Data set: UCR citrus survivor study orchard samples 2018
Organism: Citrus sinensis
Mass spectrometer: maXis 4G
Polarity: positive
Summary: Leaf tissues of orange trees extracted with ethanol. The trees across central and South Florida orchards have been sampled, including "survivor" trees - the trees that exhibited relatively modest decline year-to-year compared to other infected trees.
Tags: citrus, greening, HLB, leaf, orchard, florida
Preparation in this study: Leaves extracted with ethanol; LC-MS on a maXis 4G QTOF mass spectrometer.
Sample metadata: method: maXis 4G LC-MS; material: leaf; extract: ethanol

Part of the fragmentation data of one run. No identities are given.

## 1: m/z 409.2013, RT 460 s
mz_values: [353.1375, 409.2041, 153.0175, 354.1354, 335.1268, 185.0586, 297.0739, 279.0689, 229.0830, 201.1311, 312.2526, 407.2201, 186.0598, 227.0660, 175.1108, 201.0557, 407.2751, 179.0334]
intensity_values: [100, 76, 51, 36, 32, 25, 25, 24, 23, 19, 14, 13, 13, 12, 12, 12, 11, 11]

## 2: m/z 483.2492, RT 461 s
mz_values: [189.0546, 483.2513, 283.1351, 131.0489, 203.0701, 377.1021, 363.0927, 159.0439, 190.0551, 229.0861, 255.1043, 284.1408, 199.0409, 309.1467, 335.2556, 223.0387, 269.1190, 188.0462]
intensity_values: [100, 66, 29, 27, 23, 15, 12, 10, 9, 9, 9, 8, 7, 6, 6, 5, 5, 5]

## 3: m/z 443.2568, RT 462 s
mz_values: [183.0428, 441.2175, 441.2588, 327.1647, 440.7466, 360.2094, 403.1839, 440.2799, 229.0854, 425.9770, 441.1255, 341.1132, 129.0205, 182.9427, 328.1181, 148.9996, 313.1383, 408.2922]
intensity_values: [100, 41, 32, 29, 26, 25, 25, 23, 22, 22, 21, 21, 21, 19, 19, 18, 18, 18]

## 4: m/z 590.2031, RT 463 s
mz_values: [590.2049, 268.0614, 324.1242, 560.1592, 306.1104, 322.1085, 544.1589, 561.1548, 293.0695, 267.0523, 310.1076, 325.0973, 294.0858, 338.1031, 323.1067, 310.0771, 514.1109, 309.1021]
intensity_values: [100, 14, 9, 7, 7, 7, 6, 6, 6, 6, 5, 5, 5, 5, 5, 5, 5, 4]

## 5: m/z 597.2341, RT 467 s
mz_values: [597.2362, 221.1561, 165.0919, 151.0751, 448.2169, 464.2219, 369.2846, 119.0861, 182.1068, 525.2504, 233.1567, 307.0671, 595.3847, 236.0278, 476.2060, 155.0840, 221.1072, 228.1485]
intensity_values: [100, 82, 65, 58, 43, 38, 37, 35, 33, 33, 32, 32, 32, 31, 27, 27, 26, 26]

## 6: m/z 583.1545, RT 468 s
mz_values: [583.1577, 314.0854, 340.1170, 327.1559, 227.0589, 540.1594, 271.0772, 496.2162, 203.1827, 568.1048, 273.0672, 192.0849, 199.1469, 255.0506, 299.0647, 322.1324, 543.2578, 87.0432]
intensity_values: [100, 22, 18, 15, 11, 10, 9, 9, 9, 9, 8, 8, 8, 7, 7, 7, 7, 7]

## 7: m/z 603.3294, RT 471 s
mz_values: [345.2408, 600.2248, 243.1715, 601.2284, 349.1427, 600.4184, 125.0566, 281.0801, 288.0889, 81.0310, 273.0652, 183.0994, 222.1621, 601.4191, 346.2466, 163.1480, 354.1318, 221.1525]
intensity_values: [100, 96, 43, 42, 39, 36, 34, 23, 20, 18, 16, 13, 13, 12, 12, 12, 11, 8]

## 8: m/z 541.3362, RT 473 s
mz_values: [541.3355, 281.0814, 272.0544, 244.0607, 141.0207, 282.0697, 538.3329, 107.0831, 539.2358, 237.1116, 165.0570, 213.1397, 329.1017, 523.2236, 258.0669, 217.0672, 243.0643, 250.1564]
intensity_values: [100, 12, 5, 2, 2, 1, 1, 1, 1, 1, 1, 1, 1, 1, 1, 1, 1, 1]

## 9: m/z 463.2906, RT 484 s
mz_values: [337.2738, 338.2772, 183.0419, 201.0532, 127.0151]
intensity_values: [100, 22, 10, 5, 4]

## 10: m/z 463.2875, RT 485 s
mz_values: [337.2737, 338.2775, 183.0414, 201.0524, 95.0846, 81.0693, 98.9839]
intensity_values: [100, 23, 10, 6, 5, 5, 4]

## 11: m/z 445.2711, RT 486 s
mz_values: [183.0427, 155.0116, 375.2533, 95.0847, 443.3056, 184.0473, 403.2007, 423.7481, 115.0712, 443.2276, 263.2352, 165.0882, 111.0776, 151.0719, 229.0898, 251.0679, 258.1428, 191.0690]
intensity_values: [100, 18, 14, 13, 10, 7, 7, 6, 5, 5, 5, 5, 5, 5, 5, 5, 4, 4]

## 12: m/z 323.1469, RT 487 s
mz_values: [323.1471, 281.0786, 211.0723, 227.0705, 241.0533, 321.2502, 239.0680, 297.1085, 155.0849, 217.0502, 273.1156, 123.1186, 213.0485, 285.1115, 299.1029, 309.0891, 175.1471, 306.2782]
intensity_values: [100, 39, 11, 11, 11, 10, 9, 9, 6, 6, 5, 5, 5, 5, 4, 4, 4, 4]

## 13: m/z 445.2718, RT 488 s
mz_values: [183.0412, 155.0109, 443.3330, 443.2340, 318.1733, 184.0461, 442.4191, 159.0662, 166.0923, 379.2142, 259.0939, 317.6752, 120.0931, 159.0830, 345.2349, 133.0993, 159.0393, 383.2778]
intensity_values: [100, 22, 14, 9, 9, 9, 8, 7, 6, 6, 6, 5, 5, 5, 5, 5, 5, 5]

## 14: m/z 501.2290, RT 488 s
mz_values: [501.2333, 182.9746, 164.9653, 259.0968, 319.1951, 473.1956, 220.9893, 433.2049, 281.0732, 337.2021, 218.9894, 200.9808, 136.9343, 456.2141, 440.3375, 320.2013, 121.0654, 242.0738]
intensity_values: [100, 35, 30, 24, 22, 22, 17, 16, 15, 14, 13, 12, 10, 10, 9, 9, 9, 9]

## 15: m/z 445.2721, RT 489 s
mz_values: [183.0437, 155.0099, 443.3434, 259.1054, 385.1787, 443.3057, 317.1689, 375.2568, 263.2379, 190.0755, 163.0350, 388.7591, 430.3497, 443.4245, 184.0451, 326.1683, 263.2126, 357.3204]
intensity_values: [100, 72, 23, 22, 20, 19, 17, 17, 15, 14, 14, 13, 13, 13, 12, 12, 12, 12]

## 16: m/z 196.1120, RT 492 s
mz_values: [149.0116, 196.1115, 131.0016, 95.0835, 170.0450, 167.0237, 121.1028, 135.1189, 93.0709, 98.9790, 152.0308, 112.9938, 91.0521, 107.0900, 133.1028, 81.0711, 141.0675, 100.0844]
intensity_values: [100, 73, 70, 28, 21, 19, 19, 18, 17, 16, 16, 13, 11, 11, 10, 10, 10, 9]

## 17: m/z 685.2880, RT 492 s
mz_values: [685.2862, 591.2640, 623.2915, 592.2728, 389.2701, 579.2265, 624.2906, 573.2538, 476.2219, 683.4408, 493.2222, 371.2575, 611.2440, 517.2610, 390.2707, 433.1960, 461.2296, 460.2201]
intensity_values: [100, 56, 39, 35, 32, 25, 20, 20, 17, 16, 15, 14, 14, 13, 13, 12, 11, 10]

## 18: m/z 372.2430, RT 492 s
mz_values: [372.2424, 317.1790, 335.1892, 349.2745, 131.0013, 325.1263, 179.1397, 196.1171, 200.0672, 227.0963, 370.3842, 336.1905, 343.0731, 198.0279, 318.1781, 160.1211, 182.0186, 182.9763]
intensity_values: [100, 77, 42, 26, 24, 16, 16, 14, 14, 14, 14, 14, 13, 11, 11, 10, 10, 10]

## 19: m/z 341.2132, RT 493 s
mz_values: [341.2140, 123.0428, 173.0285, 174.0387, 237.1159, 195.0474, 210.0844, 110.9734, 321.7125, 206.0801, 225.1292, 242.1143, 123.1180, 179.0728, 193.0791, 209.0756, 251.0658, 221.0499]
intensity_values: [100, 23, 6, 5, 4, 4, 4, 4, 4, 4, 4, 4, 3, 3, 3, 3, 3, 3]

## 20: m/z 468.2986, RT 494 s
mz_values: [468.2975, 89.0576, 229.0812, 185.0489, 373.2155, 294.6802, 449.3160, 323.0945, 339.2781, 384.0685, 452.1757, 165.1611, 177.0831, 229.1620, 428.2050, 189.1241, 193.1201, 283.1726]
intensity_values: [100, 30, 14, 9, 8, 7, 7, 7, 7, 7, 6, 6, 6, 6, 6, 6, 6, 6]

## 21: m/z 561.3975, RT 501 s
mz_values: [561.3985, 547.2379, 432.2488, 463.2285, 335.2532, 559.1822, 559.3335, 301.1581, 319.2005, 541.3893, 429.2483, 119.0735, 397.0878, 474.2068, 243.1673, 335.2827, 258.1627, 367.1814]
intensity_values: [100, 11, 5, 4, 4, 4, 4, 3, 3, 3, 3, 3, 3, 3, 2, 2, 2, 2]

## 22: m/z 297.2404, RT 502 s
mz_values: [297.2417, 231.1000, 175.0408, 213.0446, 179.1073, 187.0404, 242.1113, 84.9572, 137.1352, 247.1456, 283.1713, 109.0643, 193.0911, 141.1244, 167.0395, 193.1656, 193.8153, 176.8690]
intensity_values: [100, 39, 17, 16, 14, 13, 10, 10, 10, 10, 9, 9, 9, 8, 8, 8, 8, 7]

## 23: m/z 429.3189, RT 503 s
mz_values: [429.3204, 95.0859, 345.1422, 367.1785, 229.0859, 385.1943, 386.1802, 107.0871, 259.0989, 427.2750, 89.0604, 317.1802, 293.1356, 135.1159, 162.9881, 251.1225, 250.2686, 149.0925]
intensity_values: [100, 4, 4, 4, 4, 4, 4, 3, 3, 3, 3, 3, 3, 3, 3, 3, 3, 2]

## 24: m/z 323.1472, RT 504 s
mz_values: [323.1492, 281.0809, 282.0863, 211.0765, 321.2367, 155.0835, 239.0668, 285.1087, 255.0685, 241.0477, 299.0939, 278.0838, 253.0853, 311.1271, 147.0140, 297.1143, 223.9345, 123.1038]
intensity_values: [100, 88, 21, 21, 17, 17, 15, 15, 14, 14, 12, 11, 11, 10, 9, 9, 9, 8]

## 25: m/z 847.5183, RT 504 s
mz_values: [847.5198, 457.2154, 807.9952, 507.2434, 569.2893, 717.2686, 284.1571, 519.2889, 843.4225, 188.0310, 605.2493, 209.9968, 723.6921, 365.1937, 502.2970, 598.2376, 351.1767, 605.3146]
intensity_values: [100, 8, 7, 7, 7, 6, 6, 5, 5, 5, 5, 5, 5, 5, 4, 4, 4, 4]

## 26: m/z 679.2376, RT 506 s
mz_values: [679.2409, 349.1435, 676.2892, 363.2778, 292.1235, 532.1170, 659.4003, 107.0835, 677.4382, 677.3528, 423.1900, 166.0953, 163.1499, 516.7394, 597.2216, 196.0771, 311.0627, 346.1335]
intensity_values: [100, 20, 11, 10, 8, 8, 8, 8, 8, 8, 7, 7, 7, 7, 7, 6, 6, 6]

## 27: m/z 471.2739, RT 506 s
mz_values: [471.2764, 201.0898, 189.0565, 354.1878, 117.0735, 282.0696, 209.9250, 468.4019, 149.1336, 204.0112, 367.2705, 297.0950, 358.1746, 453.3790, 245.0977, 397.0558, 432.1505, 101.0942]
intensity_values: [100, 26, 21, 20, 16, 15, 15, 15, 15, 15, 14, 14, 14, 14, 13, 13, 13, 12]

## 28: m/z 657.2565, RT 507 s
mz_values: [654.3045, 657.2640, 597.2336, 598.2373, 569.2377, 599.2292, 467.1699, 481.1506, 655.2999, 453.1572, 653.3002, 640.2776, 453.2076, 425.1590, 349.1458, 482.1489, 468.1726, 639.2839]
intensity_values: [100, 84, 62, 45, 31, 28, 20, 19, 19, 17, 17, 15, 15, 14, 14, 14, 12, 12]

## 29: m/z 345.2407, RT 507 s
mz_values: [345.2420, 343.2260, 284.0689, 330.0732, 125.0564, 343.1714, 245.2239, 77.0045, 319.0966, 159.0068, 192.0701, 172.1056, 81.0358, 267.1624, 306.0487, 153.0856, 181.1044, 190.0576]
intensity_values: [100, 44, 25, 22, 20, 19, 17, 17, 16, 15, 15, 14, 14, 14, 13, 13, 13, 13]

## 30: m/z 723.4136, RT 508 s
mz_values: [723.4125, 222.2223, 120.0822, 256.1982, 255.1962, 164.1504, 337.1235, 395.2581, 273.1503, 379.2021, 607.2427, 417.1851, 601.5455, 605.2620, 474.9699, 552.2494, 283.1488, 503.2369]
intensity_values: [100, 52, 25, 13, 11, 8, 8, 8, 7, 7, 6, 6, 6, 6, 6, 6, 6, 6]

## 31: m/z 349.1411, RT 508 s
mz_values: [349.1432, 331.2974, 283.1752, 95.0890, 81.0677, 347.2444, 171.1189, 233.0636, 93.0706, 269.1426, 311.7571, 123.0823, 149.0239, 265.1416, 181.1222, 316.1805, 179.1462, 265.0844]
intensity_values: [100, 10, 8, 8, 8, 8, 7, 7, 7, 6, 6, 6, 6, 6, 6, 6, 5, 5]

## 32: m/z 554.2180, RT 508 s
mz_values: [554.2192, 338.1022, 310.1052, 339.1076, 267.0502, 133.0857, 280.0605, 284.0591, 242.0381, 308.0580, 311.1124, 201.0952, 329.2101, 282.1107, 264.0978, 466.7334, 129.0490, 187.0714]
intensity_values: [100, 58, 38, 19, 8, 6, 6, 6, 6, 5, 5, 4, 4, 4, 3, 3, 3, 3]

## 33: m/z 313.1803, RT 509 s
mz_values: [189.0546, 313.1811, 257.1152, 215.0723, 143.0862, 289.0931, 258.1116, 175.0263, 187.0721, 257.0814, 226.1689, 84.9602, 173.0618, 272.1172, 165.0664, 84.0837, 311.1432, 179.0913]
intensity_values: [100, 55, 33, 32, 21, 19, 18, 17, 16, 15, 12, 11, 11, 11, 11, 11, 9, 9]

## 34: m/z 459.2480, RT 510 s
mz_values: [459.2489, 229.0871, 147.1175, 337.2637, 238.0881, 223.1036, 233.0999, 155.0864, 457.3485, 227.1870, 79.0583, 319.6781, 194.1006, 405.7264, 135.0791, 282.0453, 300.1266, 127.0136]
intensity_values: [100, 14, 7, 7, 7, 7, 7, 7, 6, 6, 6, 6, 5, 5, 5, 5, 5, 5]

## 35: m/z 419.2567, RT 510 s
mz_values: [183.0409, 155.0100, 98.9839, 417.2566, 237.2236, 83.0842, 259.0984, 204.1959, 170.9994, 379.1228, 218.9848, 389.1066, 389.3465, 320.1491, 333.0560, 164.9635, 83.9766, 118.0332]
intensity_values: [100, 50, 29, 16, 10, 9, 9, 8, 7, 7, 7, 7, 7, 7, 7, 7, 6, 6]

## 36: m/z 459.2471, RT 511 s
mz_values: [459.2483, 229.0850, 457.3195, 148.9995, 457.1874, 137.1317, 154.1323, 352.2505, 311.2559, 337.2672, 97.0672, 433.2159, 81.0714, 309.2657, 219.0818, 224.0412, 123.1211, 344.2291]
intensity_values: [100, 26, 23, 13, 13, 11, 11, 11, 10, 10, 10, 10, 9, 9, 9, 9, 9, 9]

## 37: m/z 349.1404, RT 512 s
mz_values: [349.1433, 319.0943, 151.0949, 111.0790, 347.1567, 229.0955, 290.9600, 125.0064, 244.0709, 137.0609, 180.1440, 193.1618, 330.0962, 215.9871, 81.0744, 169.1016, 230.0830, 290.0320]
intensity_values: [100, 6, 5, 5, 5, 4, 4, 4, 4, 4, 4, 4, 4, 4, 3, 3, 3, 3]

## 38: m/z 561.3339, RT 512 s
mz_values: [561.3334, 121.1031, 303.1151, 301.1138, 559.3208, 324.1023, 304.2275, 168.9064, 558.3353, 275.0451, 479.7032, 337.1457, 452.5215, 264.9693, 353.0735, 357.9933, 480.9481, 503.1223]
intensity_values: [100, 7, 7, 6, 6, 6, 5, 5, 5, 4, 4, 4, 4, 4, 4, 4, 4, 4]

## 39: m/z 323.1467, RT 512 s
mz_values: [281.0804, 323.1500, 321.2446, 255.0658, 241.0497, 213.0566, 282.0784, 239.0735, 297.1162, 277.1830, 253.0803, 271.1013, 321.1519, 183.0764, 195.0631, 224.1744, 95.0797, 297.0931]
intensity_values: [100, 95, 31, 30, 19, 16, 15, 14, 13, 13, 12, 12, 11, 11, 10, 10, 9, 9]

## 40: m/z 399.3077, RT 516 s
mz_values: [399.3095, 121.0628, 138.0898, 377.0931, 397.1919, 347.1998, 332.9444, 373.1051, 245.1398, 321.0601, 147.1141, 175.0373, 129.0178, 149.1309, 255.1344, 397.0828, 206.1604, 121.0986]
intensity_values: [100, 10, 9, 7, 7, 6, 5, 5, 5, 5, 5, 5, 5, 5, 5, 5, 4, 4]

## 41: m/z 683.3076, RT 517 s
mz_values: [591.2242, 637.2706, 504.2710, 638.2670, 683.3074, 335.2589, 547.2294, 460.2200, 529.2249, 548.2322, 518.1799, 563.2260, 503.2426, 425.2147, 593.2828, 459.2228, 501.2241, 519.2434]
intensity_values: [100, 77, 72, 56, 53, 52, 51, 45, 38, 37, 35, 34, 32, 32, 31, 31, 28, 27]

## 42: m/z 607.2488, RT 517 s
mz_values: [349.1427, 519.2403, 447.2180, 547.2343, 548.2479, 580.2679, 350.1472, 377.2683, 579.2573, 445.1945, 433.1822, 346.2436, 348.1666, 463.1464, 464.7163, 281.0880, 419.2232, 605.2426]
intensity_values: [100, 26, 23, 19, 16, 12, 12, 12, 12, 11, 11, 10, 10, 9, 9, 8, 8, 8]

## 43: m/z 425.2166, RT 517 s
mz_values: [425.2135, 326.2707, 423.2501, 423.2113, 123.0451, 370.0961, 330.1081, 334.9994, 361.0292, 293.0469, 281.0838, 167.0880, 203.0982, 258.1559, 161.0627, 171.1006, 268.0068, 167.0684]
intensity_values: [100, 39, 30, 28, 26, 21, 20, 20, 19, 18, 18, 17, 17, 17, 17, 17, 17, 16]

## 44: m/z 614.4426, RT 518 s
mz_values: [614.4442, 571.2498, 361.1873, 259.0956, 611.2694, 100.0746, 377.2700, 187.1466, 229.0417, 311.1496, 83.0466, 123.0821, 538.3964, 511.2252, 168.0867, 111.0448, 203.0818, 133.0927]
intensity_values: [100, 30, 15, 14, 11, 10, 9, 8, 8, 8, 8, 7, 7, 7, 7, 6, 6, 6]

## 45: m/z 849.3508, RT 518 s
mz_values: [607.2547, 547.2379, 608.2637, 575.2274, 849.3485, 576.2303, 595.3985, 548.2391, 609.2628, 531.2438, 557.2233, 577.2349, 529.2223, 502.2050, 845.4997, 265.1355, 487.1803, 493.3307]
intensity_values: [100, 61, 54, 43, 30, 15, 15, 14, 12, 11, 9, 9, 9, 9, 9, 8, 8, 7]

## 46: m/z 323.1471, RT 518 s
mz_values: [323.1507, 281.0807, 213.0568, 253.0870, 217.0555, 297.1095, 282.0822, 241.0450, 239.0705, 159.0337, 255.0666, 105.0352, 119.0851, 151.0762, 271.0896, 187.1151, 290.0860, 133.1050]
intensity_values: [100, 58, 18, 12, 10, 9, 9, 8, 8, 8, 7, 7, 6, 6, 6, 6, 6, 6]

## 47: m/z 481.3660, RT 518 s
mz_values: [481.3669, 251.0720, 147.1177, 337.2095, 393.2344, 479.3182, 161.1355, 133.1036, 319.1962, 170.9834, 413.7308, 432.2869, 221.8952, 229.1233, 202.1049, 189.0504, 191.1015, 451.3765]
intensity_values: [100, 14, 10, 9, 5, 5, 5, 4, 4, 4, 3, 3, 3, 3, 3, 3, 3, 3]

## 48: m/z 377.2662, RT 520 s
mz_values: [377.2679, 375.2634, 217.1195, 313.1377, 331.2557, 195.1105, 360.0896, 326.7762, 374.7515, 257.0797, 156.0930, 197.0063, 272.0622, 334.8874, 375.1049, 301.0415, 197.1500, 251.1427]
intensity_values: [100, 7, 6, 6, 5, 4, 3, 3, 3, 2, 2, 2, 2, 2, 2, 2, 2, 2]

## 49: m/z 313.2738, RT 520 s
mz_values: [313.2712, 257.0794, 229.0856, 145.0312, 95.0192, 231.0961, 257.2451, 98.1037, 296.1872, 191.0217, 197.0786, 239.2398, 170.1612, 159.0796, 84.9589, 250.8877, 285.2551, 179.1526]
intensity_values: [100, 22, 15, 11, 11, 11, 10, 10, 10, 10, 10, 10, 9, 9, 9, 9, 9, 8]

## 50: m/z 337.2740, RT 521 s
mz_values: [337.2771, 189.1651, 121.1030, 301.2836, 319.2197, 81.0676, 179.1390, 95.0836, 83.0865, 98.1070, 319.3014, 208.2187, 257.1536, 302.1324, 273.1859, 93.0702, 145.0954, 217.1926]
intensity_values: [100, 27, 23, 21, 19, 19, 19, 18, 17, 17, 17, 17, 17, 17, 14, 14, 13, 13]

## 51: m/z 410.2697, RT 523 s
mz_values: [410.2698, 121.0281, 180.0662, 122.0311, 164.0711, 342.2143, 259.1000, 163.1106, 222.1830, 408.2648, 107.0510]
intensity_values: [100, 61, 23, 9, 5, 5, 3, 3, 3, 3, 2]

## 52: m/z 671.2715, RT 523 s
mz_values: [597.2358, 671.2728, 598.2361, 599.2400, 469.1860, 441.1920, 467.1687, 468.1714, 481.1458, 569.2358, 570.2372, 442.1955, 482.1536, 453.1544, 497.1844, 669.2924, 571.2430, 483.1503]
intensity_values: [100, 79, 48, 29, 23, 21, 19, 19, 17, 16, 10, 10, 10, 9, 9, 8, 8, 7]

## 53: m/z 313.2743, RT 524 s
mz_values: [313.2764, 77.0397, 257.0862, 174.8903, 95.0882, 173.1505, 140.9641, 245.0788, 241.2421, 217.0493, 282.0451, 129.0697, 154.9804, 215.0344, 131.0868, 131.0507, 215.0671, 226.0361]
intensity_values: [100, 27, 25, 24, 22, 21, 20, 19, 18, 18, 18, 17, 17, 16, 15, 15, 15, 15]

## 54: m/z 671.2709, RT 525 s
mz_values: [671.2731, 597.2357, 467.1736, 668.3142, 469.1905, 598.2285, 496.1892, 599.2352, 569.2432, 481.1550, 669.2921, 669.3279, 425.1597, 442.1960, 637.2914, 497.1787, 571.2560, 463.2187]
intensity_values: [100, 90, 49, 34, 31, 29, 28, 28, 26, 24, 23, 21, 18, 18, 16, 15, 15, 15]

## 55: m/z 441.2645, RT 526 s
mz_values: [403.1896, 441.2649, 313.2744, 183.0428, 404.1877, 337.2036, 381.2052, 155.0096, 314.2792, 273.0757, 319.1972, 201.0546, 382.2111, 393.2311, 109.1006, 338.2036]
intensity_values: [100, 60, 44, 33, 16, 15, 14, 13, 10, 9, 8, 8, 7, 6, 6, 5]

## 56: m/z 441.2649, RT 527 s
mz_values: [313.2747, 183.0426, 441.2667, 155.0101, 403.1892, 314.2785, 421.2723, 337.2064, 319.1982, 273.0771, 404.1932, 127.0155, 381.2137, 201.0544, 393.2339, 223.0950, 85.1007, 137.0593]
intensity_values: [100, 91, 77, 31, 27, 22, 15, 14, 12, 8, 8, 8, 8, 7, 7, 6, 5, 5]

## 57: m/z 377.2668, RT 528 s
mz_values: [377.2702, 325.1414, 339.1511, 313.1428, 229.0861, 240.0772, 353.2274, 203.0720, 201.0543, 273.1450, 375.1080, 183.2100, 360.0819, 215.0721, 266.0882, 109.0985, 161.0932, 297.1507]
intensity_values: [100, 11, 7, 6, 5, 5, 4, 4, 4, 4, 3, 3, 3, 3, 3, 3, 3, 3]

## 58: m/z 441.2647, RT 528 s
mz_values: [313.2743, 183.0423, 441.2660, 155.0098, 314.2771, 421.2713, 127.0152, 201.0520, 98.9845, 184.0428, 109.1013]
intensity_values: [100, 99, 27, 20, 19, 12, 10, 10, 9, 5, 4]

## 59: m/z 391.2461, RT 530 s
mz_values: [391.2469, 349.1382, 389.1279, 143.0876, 331.0793, 317.1784, 171.1170, 175.1566, 350.1519, 193.1976, 211.1273, 285.1651, 298.0434, 161.0989, 119.0841, 202.1172, 109.0656, 246.1379]
intensity_values: [100, 18, 15, 7, 5, 4, 4, 4, 3, 3, 3, 3, 3, 3, 3, 3, 3, 3]

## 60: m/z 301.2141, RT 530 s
mz_values: [301.2165, 175.0368, 209.1324, 181.1251, 257.1234, 168.1160, 187.0817, 248.1261, 181.0852, 187.0388, 210.1202, 225.1876, 245.0743, 245.1172, 163.0758, 299.1418, 157.1018, 147.1151]
intensity_values: [100, 13, 8, 6, 6, 5, 5, 5, 5, 5, 4, 4, 4, 4, 4, 4, 4, 3]

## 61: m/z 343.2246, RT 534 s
mz_values: [343.2273, 301.6686, 299.0568, 267.0426, 123.0414, 308.1139, 258.0425, 157.1062, 219.0556, 201.1228, 85.0633, 81.0321, 243.1730, 165.0543, 312.1055, 332.9306, 195.0765, 218.8650]
intensity_values: [100, 17, 17, 16, 15, 15, 15, 14, 13, 13, 12, 12, 12, 11, 11, 11, 11, 11]

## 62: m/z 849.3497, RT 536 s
mz_values: [607.2566, 608.2581, 575.2264, 547.2369, 609.2664, 849.3611, 502.2289, 576.2333]
intensity_values: [100, 40, 14, 9, 5, 4, 4, 4]

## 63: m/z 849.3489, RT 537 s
mz_values: [607.2553, 608.2575, 575.2271, 605.2394, 502.1917, 547.2396, 475.2196, 845.4944, 849.3546, 847.3208, 609.2686, 808.0029, 446.2103, 213.0541, 457.2013, 847.5020]
intensity_values: [100, 46, 19, 10, 9, 7, 7, 7, 6, 5, 5, 5, 5, 4, 4, 4]

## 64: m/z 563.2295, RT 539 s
mz_values: [563.2314, 517.2217, 535.2372, 490.1985, 518.2222, 536.2393, 491.2157, 376.1773, 489.2282, 407.2252, 475.1643, 462.1989, 502.2084, 463.2478, 477.2319, 447.1886, 503.2337, 450.2445]
intensity_values: [100, 34, 33, 27, 26, 22, 12, 10, 9, 9, 9, 9, 8, 7, 7, 7, 7, 7]

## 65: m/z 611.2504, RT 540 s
mz_values: [611.2529, 569.2390, 608.2587, 570.2452, 494.2348, 609.2694, 510.2247, 479.2016, 350.1500, 571.2501, 495.2253, 467.2081, 409.2061, 580.2782, 259.0992, 511.2276, 282.1036, 421.2005]
intensity_values: [100, 64, 22, 18, 14, 14, 12, 11, 11, 8, 8, 7, 7, 7, 6, 6, 5, 5]

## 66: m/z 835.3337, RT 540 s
mz_values: [607.2557, 835.3357, 608.2604, 213.0548, 547.2358, 575.2311, 475.2115, 804.3241, 576.2351, 503.2070, 803.3060, 447.2203, 548.2328, 609.2531, 596.2657, 535.2307, 214.0640, 476.2149]
intensity_values: [100, 88, 41, 21, 17, 14, 11, 11, 10, 9, 9, 9, 8, 8, 8, 7, 6, 6]

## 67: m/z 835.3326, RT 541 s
mz_values: [835.3321, 607.2555, 608.2629, 213.0541, 547.2298, 431.1867, 475.2183, 609.2604, 535.2396, 418.1684, 185.0551, 548.2351, 804.3082, 507.1896, 591.2561, 488.2105, 447.2202, 509.2710]
intensity_values: [100, 80, 57, 54, 15, 13, 13, 12, 12, 10, 8, 8, 8, 7, 7, 7, 7, 7]

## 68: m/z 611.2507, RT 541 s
mz_values: [608.2573, 548.2386, 611.2543, 609.2701, 569.2437, 349.1471, 520.2418, 350.1497, 581.2659, 580.2639, 475.2046, 570.2400, 451.2179, 547.2303, 567.2518, 495.2329, 481.1837, 494.2418]
intensity_values: [100, 54, 46, 35, 31, 23, 19, 17, 17, 15, 15, 13, 12, 12, 12, 11, 11, 11]

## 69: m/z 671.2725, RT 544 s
mz_values: [625.2261, 626.2316, 627.2766, 493.2328, 627.2428, 597.2369, 669.3735, 668.3345, 628.2849, 239.1166, 345.2433, 669.3076, 671.2640, 447.2433, 510.2320, 494.2256, 395.1803, 651.3240]
intensity_values: [100, 58, 43, 41, 38, 37, 37, 36, 36, 30, 30, 29, 29, 28, 28, 26, 24, 24]

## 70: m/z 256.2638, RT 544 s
mz_values: [256.2641, 229.0492, 227.0707, 201.0544, 205.0503, 217.0469, 189.0551, 243.0640, 88.0748, 213.0547, 199.0744, 226.0637, 244.0682, 171.0807, 203.0425, 231.0640, 172.0779, 188.0531]
intensity_values: [100, 34, 19, 13, 8, 7, 6, 5, 5, 5, 5, 2, 2, 2, 2, 2, 2, 2]

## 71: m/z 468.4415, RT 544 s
mz_values: [468.4434, 340.2952, 311.2936, 368.3551, 339.3025, 369.3569, 183.0448, 341.2996, 102.0906, 121.1040, 328.3144, 312.2991, 95.0862, 368.1729, 355.0549, 135.1138, 230.0954, 252.1741]
intensity_values: [100, 36, 32, 23, 11, 9, 6, 6, 6, 5, 5, 5, 4, 4, 4, 3, 3, 3]

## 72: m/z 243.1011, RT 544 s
mz_values: [243.1044, 189.0553, 201.0519, 117.0690, 213.0560, 131.0540, 214.0583, 213.0871, 231.1392, 184.0536, 91.0042, 199.0777, 144.0589, 206.0734, 219.0787, 145.0617, 185.0584, 132.0552]
intensity_values: [100, 77, 25, 17, 17, 15, 14, 13, 13, 11, 10, 10, 10, 10, 10, 10, 10, 9]

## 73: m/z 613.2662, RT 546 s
mz_values: [613.2652, 571.2528, 572.2612, 483.2405, 570.2492, 527.2622, 569.2697, 497.2143, 469.2196, 484.2438, 411.2172, 573.2645, 537.2509, 440.2206, 425.1983, 512.2438, 455.2447, 410.2056]
intensity_values: [100, 34, 14, 6, 6, 6, 5, 4, 4, 4, 4, 4, 3, 3, 3, 3, 3, 3]

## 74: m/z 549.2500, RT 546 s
mz_values: [549.2504, 521.2595, 433.2023, 421.2390, 405.2063, 420.2317, 522.2606, 493.2687, 546.3962, 461.2021, 447.2123, 547.3813, 447.2386, 494.2491, 448.2311, 503.2330, 377.1823, 434.2011]
intensity_values: [100, 16, 16, 10, 9, 9, 9, 8, 7, 7, 7, 7, 6, 6, 5, 5, 5, 5]
